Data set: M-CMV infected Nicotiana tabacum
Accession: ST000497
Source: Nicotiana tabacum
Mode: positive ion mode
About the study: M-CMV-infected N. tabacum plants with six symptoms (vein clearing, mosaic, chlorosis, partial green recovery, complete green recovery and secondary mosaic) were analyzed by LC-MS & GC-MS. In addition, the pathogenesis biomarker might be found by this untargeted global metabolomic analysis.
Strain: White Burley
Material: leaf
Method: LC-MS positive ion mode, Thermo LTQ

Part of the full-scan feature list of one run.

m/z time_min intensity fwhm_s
473.5 3.42 2.1e5 2
270.2 3.44 1.4e5 3
151.1 3.45 1.3e6 2
150.1 3.45 1.5e5 3
197.2 3.47 2.5e5 2
214.0 3.47 2.0e5 2
192.1 3.47 9.9e4 2
390.4 3.55 4.3e5 2
388.4 3.55 7.7e4 2
389.4 3.56 8.6e5 2
570.2 3.56 7.3e4 3
218.2 3.58 5.4e5 2
166.2 3.59 7.5e4 2
199.0 3.60 6.4e6 2
182.2 3.60 1.6e6 2
204.1 3.60 8.9e5 2
384.0 3.60 3.5e5 2
447.1 3.60 7.2e4 3
198.0 3.60 2.5e7 2
181.1 3.60 6.1e6 2
203.1 3.60 3.3e6 2
180.2 3.60 9.7e5 2
377.7 3.60 9.6e5 2
383.0 3.60 6.9e5 2
136.1 3.60 1.7e5 4
446.0 3.60 8.1e4 3
415.2 3.60 7.8e4 2
135.1 3.61 6.1e5 4
151.1 3.61 2.6e5 5
376.5 3.61 2.3e5 1
179.2 3.61 1.2e5 2
362.0 3.61 1.2e5 2
611.0 3.61 9.9e4 3
594.1 3.61 8.8e4 2
360.2 3.61 7.6e4 2
134.1 3.61 7.5e4 3
202.1 3.62 2.9e5 2
841.5 3.63 1.3e5 2
700.3 3.63 9.8e4 2
262.3 3.64 1.5e5 2
